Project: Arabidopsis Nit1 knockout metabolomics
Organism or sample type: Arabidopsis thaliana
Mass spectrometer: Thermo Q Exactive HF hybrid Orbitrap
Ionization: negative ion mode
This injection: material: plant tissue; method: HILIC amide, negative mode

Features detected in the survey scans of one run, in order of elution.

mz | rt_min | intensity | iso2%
62.588 | 2.94 | 1.8e6 | -
112.027 | 2.96 | 1.6e6 | -
385.114 | 2.97 | 3.3e6 | -
112.030 | 2.97 | 8.5e5 | -
290.063 | 2.97 | 7.8e5 | -
269.907 | 2.98 | 3.5e6 | -
345.047 | 2.98 | 1.1e6 | -
159.886 | 2.98 | 2.6e5 | -
240.902 | 2.99 | 2.6e6 | -
247.892 | 2.99 | 3.9e5 | -
61.395 | 3.00 | 2.0e6 | -
582.183 | 3.02 | 8.0e5 | -
195.052 | 3.05 | 7.8e5 | -
211.025 | 3.06 | 2.5e6 | -
62.587 | 3.06 | 2.3e6 | -
91.003 | 3.07 | 7.0e5 | -
197.906 | 3.09 | 7.1e5 | -
103.919 | 3.10 | 2.6e6 | -
61.395 | 3.10 | 2.3e6 | -
240.036 | 3.10 | 2.0e6 | -
282.902 | 3.10 | 1.4e6 | -
149.912 | 3.10 | 1.4e6 | -
193.910 | 3.10 | 9.4e5 | -
164.937 | 3.13 | 3.4e5 | -
62.587 | 3.14 | 2.3e6 | -
144.923 | 3.14 | 3.9e5 | -
248.894 | 3.16 | 2.8e5 | -
162.913 | 3.18 | 1.0e6 | -
60.475 | 3.18 | 3.9e5 | -
464.178 | 3.18 | 7.9e5 | -
470.131 | 3.18 | 3.8e5 | -
448.092 | 3.20 | 3.9e5 | -
415.049 | 3.22 | 2.8e6 | -
230.013 | 3.22 | 2.1e6 | -
100.932 | 3.22 | 1.0e6 | -
200.019 | 3.22 | 5.8e5 | -
303.887 | 3.22 | 1.4e6 | -
186.905 | 3.22 | 1.1e6 | -
345.047 | 3.25 | 7.7e5 | -
247.948 | 3.27 | 3.6e6 | -
124.983 | 3.27 | 2.9e6 | -
62.588 | 3.27 | 2.5e6 | -
61.395 | 3.27 | 2.3e6 | -
62.399 | 3.27 | 8.1e5 | -
61.579 | 3.29 | 8.1e5 | -
245.895 | 3.31 | 3.5e6 | -
213.916 | 3.31 | 2.9e6 | -
61.395 | 3.31 | 2.5e6 | -
239.903 | 3.31 | 2.4e6 | -
345.047 | 3.31 | 1.6e6 | -
451.071 | 3.31 | 9.2e5 | -
60.474 | 3.31 | 2.8e5 | -
450.199 | 3.32 | 3.5e6 | -
103.919 | 3.32 | 2.0e6 | -
269.907 | 3.32 | 1.9e6 | -
408.042 | 3.32 | 1.1e6 | -
149.912 | 3.32 | 8.8e5 | -
247.892 | 3.33 | 3.8e5 | -
124.983 | 3.38 | 1.9e6 | -
451.071 | 3.38 | 1.5e6 | -
289.020 | 3.38 | 1.3e6 | -
256.046 | 3.38 | 1.1e6 | -
252.088 | 3.39 | 2.7e6 | -
416.084 | 3.39 | 2.5e6 | -
239.904 | 3.39 | 2.0e6 | -
122.975 | 3.39 | 1.9e6 | -
200.020 | 3.39 | 1.6e6 | -
295.086 | 3.39 | 1.2e6 | -
426.069 | 3.39 | 1.2e6 | -
291.090 | 3.39 | 1.1e6 | -
112.027 | 3.39 | 7.1e5 | -
280.046 | 3.39 | 5.5e5 | -
183.029 | 3.39 | 2.7e5 | -
815.500 | 3.40 | 2.6e6 | -
263.016 | 3.40 | 1.8e6 | -
248.922 | 3.40 | 6.3e5 | -
287.041 | 3.40 | 4.2e5 | -
219.106 | 3.40 | 3.2e5 | -
134.894 | 3.40 | 8.0e5 | -
267.109 | 3.40 | 4.2e5 | -
173.081 | 3.40 | 4.1e5 | -
91.002 | 3.41 | 1.7e6 | -
132.867 | 3.41 | 8.4e5 | -
214.880 | 3.42 | 3.6e6 | -
144.922 | 3.42 | 5.8e5 | -
101.023 | 3.42 | 4.1e5 | -
168.886 | 3.43 | 5.1e5 | -
205.050 | 3.43 | 4.7e5 | -
222.830 | 3.43 | 4.2e5 | -
96.278 | 3.43 | 3.6e5 | -
223.061 | 3.43 | 3.4e5 | -
133.013 | 3.43 | 3.1e5 | -
353.084 | 3.43 | 2.8e5 | -
421.091 | 3.43 | 3.0e6 | 30
309.101 | 3.43 | 1.9e6 | -
115.003 | 3.43 | 8.9e5 | -
423.160 | 3.44 | 6.0e5 | -
224.827 | 3.44 | 4.3e5 | -
422.167 | 3.44 | 4.1e5 | -
421.164 | 3.46 | 1.9e6 | -
115.920 | 3.47 | 5.0e5 | -
89.023 | 3.47 | 4.8e5 | -
362.073 | 3.47 | 3.0e5 | -
133.050 | 3.50 | 4.5e5 | -
153.868 | 3.50 | 3.0e5 | -
100.003 | 3.51 | 1.1e6 | -
197.807 | 3.52 | 2.2e6 | -
72.992 | 3.52 | 2.0e6 | -
195.810 | 3.52 | 1.8e6 | -
132.867 | 3.52 | 8.4e5 | -
281.070 | 3.52 | 5.1e5 | -
743.488 | 3.52 | 3.1e5 | -
122.975 | 3.56 | 7.5e5 | -
133.050 | 3.56 | 5.0e5 | -
134.894 | 3.56 | 4.8e5 | -
397.147 | 3.56 | 4.4e5 | -
295.104 | 3.56 | 2.9e5 | -
238.072 | 3.57 | 5.7e5 | -
99.008 | 3.57 | 3.7e5 | -
113.023 | 3.57 | 2.7e5 | -
741.473 | 3.58 | 5.6e5 | -
129.018 | 3.58 | 5.3e5 | -
161.081 | 3.58 | 4.2e5 | -
72.992 | 3.59 | 2.3e6 | -
221.045 | 3.59 | 2.2e6 | -
149.045 | 3.60 | 4.1e5 | -
101.023 | 3.62 | 4.3e5 | -
132.867 | 3.63 | 7.7e5 | -
89.023 | 3.64 | 4.0e6 | -
72.992 | 3.64 | 2.5e6 | -
100.003 | 3.64 | 1.5e6 | -
385.090 | 3.64 | 7.4e5 | -
152.034 | 3.64 | 5.9e5 | -
323.097 | 3.64 | 4.4e5 | -
203.997 | 3.64 | 2.8e5 | -
322.093 | 3.67 | 2.5e6 | -
72.992 | 3.67 | 2.2e6 | -
129.018 | 3.67 | 7.4e5 | -
106.980 | 3.69 | 2.5e5 | -
132.867 | 3.70 | 7.2e5 | -
434.212 | 3.70 | 3.4e5 | -
219.044 | 3.72 | 3.3e6 | 4
399.094 | 3.72 | 2.7e6 | 3
72.992 | 3.72 | 2.6e6 | -
100.003 | 3.72 | 1.7e6 | -
433.209 | 3.72 | 1.4e6 | -
416.084 | 3.72 | 1.4e6 | 4
147.065 | 3.72 | 1.2e6 | -
280.047 | 3.72 | 9.6e5 | -
115.003 | 3.72 | 5.9e5 | -
192.033 | 3.72 | 5.8e5 | -
134.894 | 3.72 | 5.1e5 | -
191.034 | 3.72 | 4.6e5 | -
112.987 | 3.72 | 3.9e5 | -
389.065 | 3.72 | 3.2e5 | -
100.003 | 3.74 | 1.6e6 | -
159.029 | 3.75 | 7.4e5 | -
128.009 | 3.78 | 1.7e6 | -
129.018 | 3.78 | 1.2e6 | -
144.922 | 3.78 | 6.0e5 | -
115.003 | 3.78 | 5.1e5 | -
405.141 | 3.78 | 4.7e5 | -
224.056 | 3.78 | 3.7e5 | -
493.103 | 3.78 | 3.0e5 | -
101.933 | 3.78 | 2.8e5 | -
344.099 | 3.79 | 1.1e6 | -
299.008 | 3.79 | 6.0e5 | -
252.925 | 3.79 | 5.0e5 | -
191.958 | 3.79 | 4.8e5 | -
207.932 | 3.79 | 4.8e5 | -
236.951 | 3.79 | 4.8e5 | -
112.987 | 3.79 | 3.4e5 | -
112.987 | 3.82 | 3.5e5 | -
118.022 | 3.85 | 7.1e5 | -
493.176 | 3.86 | 1.4e6 | -
122.024 | 3.86 | 6.5e5 | -
147.065 | 3.87 | 1.8e6 | -
132.867 | 3.87 | 8.8e5 | -
101.023 | 3.88 | 3.8e5 | -
199.805 | 3.89 | 1.1e6 | -
117.041 | 3.89 | 6.1e5 | -
122.024 | 3.89 | 5.5e5 | -
117.013 | 3.89 | 4.3e5 | -
128.931 | 3.89 | 3.0e5 | -
176.038 | 3.89 | 2.7e5 | -
448.183 | 3.90 | 3.3e6 | -
431.193 | 3.90 | 3.1e6 | -
99.008 | 3.90 | 2.4e6 | -
100.003 | 3.90 | 1.3e6 | -
421.164 | 3.90 | 1.0e6 | -
116.995 | 3.90 | 7.5e5 | -
309.119 | 3.90 | 6.6e5 | -
503.214 | 3.90 | 4.7e5 | -
397.147 | 3.90 | 3.9e5 | -
423.161 | 3.90 | 3.3e5 | -
72.992 | 3.90 | 2.3e6 | -
91.002 | 3.90 | 2.0e6 | -
119.022 | 3.90 | 8.4e5 | -
122.975 | 3.92 | 9.3e5 | -
279.858 | 3.92 | 6.2e5 | -
277.861 | 3.92 | 6.1e5 | -
216.944 | 3.92 | 5.4e5 | -
450.162 | 3.92 | 4.3e5 | -
201.996 | 3.92 | 4.2e5 | -
378.113 | 3.92 | 3.2e5 | -
146.965 | 3.93 | 9.9e5 | -
273.002 | 3.93 | 5.1e5 | -
115.920 | 3.93 | 4.5e5 | -
464.178 | 3.93 | 3.9e5 | -
235.918 | 3.93 | 3.8e5 | -
217.971 | 3.93 | 3.7e5 | -
257.028 | 3.93 | 3.1e5 | -
89.023 | 3.95 | 3.6e6 | -
394.099 | 3.95 | 6.6e5 | -
309.047 | 3.95 | 4.9e5 | -
149.045 | 3.95 | 4.9e5 | -
217.071 | 3.95 | 3.7e5 | -
189.076 | 3.96 | 7.4e5 | -
113.023 | 3.96 | 3.1e5 | -
129.018 | 3.97 | 9.3e5 | -
131.034 | 3.97 | 2.6e5 | -
147.065 | 3.98 | 2.5e6 | -
253.093 | 3.99 | 3.1e6 | 2
377.109 | 3.99 | 1.9e6 | -
367.080 | 3.99 | 3.1e5 | -
89.023 | 4.00 | 3.3e6 | -
213.017 | 4.00 | 4.3e5 | 31
167.045 | 4.00 | 3.4e5 | -
100.932 | 4.01 | 2.1e6 | -
72.992 | 4.01 | 1.9e6 | -
118.022 | 4.01 | 1.0e6 | -
240.036 | 4.01 | 4.5e5 | -
171.029 | 4.01 | 3.1e5 | -
148.061 | 4.01 | 3.1e5 | -
255.822 | 4.03 | 5.0e5 | -
257.819 | 4.03 | 4.7e5 | -
171.042 | 4.03 | 2.7e5 | -
181.071 | 4.04 | 2.6e6 | 1
135.065 | 4.04 | 4.4e5 | -
187.860 | 4.05 | 1.6e6 | -
189.857 | 4.05 | 1.0e6 | -
226.108 | 4.06 | 7.0e5 | -
133.050 | 4.06 | 6.2e5 | -
147.065 | 4.07 | 3.6e6 | -
72.992 | 4.07 | 1.7e6 | -
231.932 | 4.07 | 6.7e5 | -
385.090 | 4.07 | 6.3e5 | -
364.089 | 4.07 | 6.0e5 | -
173.045 | 4.07 | 4.9e5 | -
337.070 | 4.07 | 3.8e5 | -
322.094 | 4.09 | 2.8e6 | -
339.068 | 4.09 | 2.7e5 | -
347.099 | 4.12 | 3.0e6 | -
350.037 | 4.12 | 1.5e6 | -
387.167 | 4.12 | 1.4e6 | 4
162.838 | 4.12 | 6.0e5 | -
335.074 | 4.12 | 5.6e5 | -
103.002 | 4.12 | 3.9e5 | -
308.055 | 4.12 | 2.7e5 | -
72.992 | 4.13 | 1.5e6 | -
133.050 | 4.13 | 1.1e6 | -
128.958 | 4.13 | 3.2e5 | -
110.024 | 4.13 | 3.1e5 | -
190.928 | 4.14 | 4.5e5 | -
146.938 | 4.14 | 3.9e5 | -
160.841 | 4.14 | 6.0e5 | -
404.120 | 4.14 | 5.0e5 | -
377.100 | 4.14 | 4.9e5 | -
132.867 | 4.15 | 1.2e6 | -
186.113 | 4.15 | 5.1e5 | -
85.028 | 4.16 | 5.6e5 | -
103.002 | 4.17 | 2.6e6 | -
100.003 | 4.17 | 1.3e6 | -
71.013 | 4.17 | 1.0e6 | -
424.147 | 4.17 | 2.6e5 | -
189.076 | 4.17 | 5.9e5 | -
351.862 | 4.17 | 3.3e5 | -
333.083 | 4.17 | 3.0e5 | -
263.060 | 4.17 | 2.8e5 | -
122.975 | 4.18 | 1.4e6 | -
101.023 | 4.18 | 5.9e5 | -
144.001 | 4.18 | 4.8e5 | -
91.002 | 4.19 | 1.9e6 | -
115.003 | 4.20 | 1.3e6 | -
132.867 | 4.21 | 1.5e6 | -
89.023 | 4.21 | 1.4e6 | -
134.864 | 4.21 | 1.0e6 | -
227.019 | 4.21 | 5.3e5 | -
323.018 | 4.21 | 5.0e5 | -
281.052 | 4.21 | 4.5e5 | -
61.996 | 4.21 | 2.6e5 | -
243.051 | 4.22 | 2.0e6 | -
100.003 | 4.22 | 1.6e6 | -
292.031 | 4.22 | 1.5e6 | -
217.072 | 4.22 | 1.2e6 | -
151.003 | 4.22 | 4.6e5 | -
155.009 | 4.22 | 3.9e5 | -
169.013 | 4.22 | 3.3e5 | -
140.985 | 4.22 | 2.9e5 | -
101.060 | 4.22 | 2.5e5 | -
83.013 | 4.24 | 3.2e6 | -
101.023 | 4.24 | 1.5e6 | -
73.028 | 4.24 | 6.9e5 | -
91.002 | 4.25 | 2.0e6 | -
61.978 | 4.25 | 2.9e5 | -
98.990 | 4.25 | 2.7e5 | -
223.046 | 4.26 | 2.4e6 | -
177.040 | 4.26 | 2.0e6 | -
100.932 | 4.26 | 1.3e6 | -
113.990 | 4.26 | 5.9e5 | -
182.969 | 4.26 | 4.5e5 | -
68.997 | 4.26 | 4.1e5 | -
254.000 | 4.26 | 3.7e5 | -
227.061 | 4.26 | 3.6e5 | -
143.004 | 4.26 | 3.6e5 | -
63.505 | 4.26 | 3.3e5 | -
290.945 | 4.26 | 3.2e5 | -
297.098 | 4.26 | 3.0e5 | -
110.024 | 4.26 | 3.0e5 | -
99.026 | 4.26 | 2.7e5 | -
254.092 | 4.26 | 2.7e5 | -
213.017 | 4.26 | 2.6e5 | -
61.996 | 4.26 | 2.6e5 | -
469.081 | 4.26 | 7.6e5 | -
418.135 | 4.26 | 5.8e5 | -
131.022 | 4.26 | 3.0e5 | -
409.099 | 4.26 | 2.6e5 | -
101.012 | 4.26 | 2.6e5 | -
159.029 | 4.27 | 1.2e6 | -
136.862 | 4.27 | 4.1e5 | -
581.189 | 4.27 | 3.0e5 | -
83.013 | 4.28 | 2.8e6 | -
183.999 | 4.28 | 2.5e6 | -
361.151 | 4.28 | 1.4e6 | -
385.151 | 4.28 | 9.5e5 | -
377.054 | 4.28 | 5.2e5 | -
421.164 | 4.28 | 3.2e5 | -
224.049 | 4.28 | 3.1e5 | -
309.102 | 4.28 | 3.1e5 | -
305.115 | 4.28 | 3.0e5 | -
130.998 | 4.28 | 2.9e5 | -
309.047 | 4.28 | 2.8e5 | -
141.018 | 4.28 | 2.8e5 | -
165.019 | 4.28 | 2.7e5 | -
154.998 | 4.28 | 2.5e5 | -
397.078 | 4.28 | 2.5e5 | -
122.975 | 4.29 | 3.6e6 | -
383.047 | 4.29 | 3.1e6 | 6
147.029 | 4.29 | 1.7e6 | -
391.033 | 4.29 | 1.2e6 | -
80.915 | 4.29 | 1.2e6 | -
272.078 | 4.29 | 7.4e5 | -
400.945 | 4.29 | 7.3e5 | -
63.503 | 4.29 | 5.7e5 | -
140.009 | 4.29 | 5.5e5 | -
67.018 | 4.29 | 4.7e5 | -
351.057 | 4.29 | 4.6e5 | -
86.756 | 4.29 | 4.3e5 | -
166.995 | 4.29 | 2.7e5 | -
837.485 | 4.29 | 2.7e5 | -
447.959 | 4.29 | 2.6e5 | -
208.985 | 4.29 | 1.7e6 | 33
78.917 | 4.29 | 1.5e6 | -
178.815 | 4.29 | 1.1e6 | -
124.987 | 4.29 | 1.0e6 | -
87.007 | 4.29 | 1.0e6 | -
287.005 | 4.29 | 7.7e5 | -
275.041 | 4.29 | 7.1e5 | -
176.817 | 4.29 | 6.8e5 | -
248.024 | 4.29 | 6.1e5 | -
127.003 | 4.29 | 6.1e5 | -
817.516 | 4.29 | 5.2e5 | -
120.995 | 4.29 | 4.8e5 | -
88.987 | 4.29 | 4.4e5 | -
390.037 | 4.29 | 4.3e5 | -
315.003 | 4.29 | 3.3e5 | -
289.057 | 4.29 | 3.3e5 | -
321.100 | 4.29 | 2.8e5 | -
313.024 | 4.29 | 2.7e5 | -
259.119 | 4.30 | 1.1e6 | -
335.063 | 4.30 | 5.4e5 | -
289.020 | 4.30 | 2.8e5 | -
68.236 | 4.31 | 3.1e5 | -
189.003 | 4.31 | 2.7e5 | -
80.916 | 4.33 | 3.1e6 | -
78.918 | 4.33 | 2.7e6 | -
815.500 | 4.33 | 9.0e5 | -
222.765 | 4.33 | 7.3e5 | -
173.001 | 4.33 | 4.0e5 | -
67.736 | 4.33 | 3.4e5 | -
135.044 | 4.33 | 3.3e5 | -
288.957 | 4.33 | 3.1e5 | -
180.812 | 4.34 | 4.6e5 | -
224.763 | 4.35 | 7.0e5 | -
290.955 | 4.35 | 3.7e5 | -
220.767 | 4.35 | 3.5e5 | -
119.049 | 4.35 | 3.0e5 | -
377.101 | 4.35 | 2.9e5 | -
317.115 | 4.35 | 2.5e5 | -
399.057 | 4.37 | 3.0e5 | -
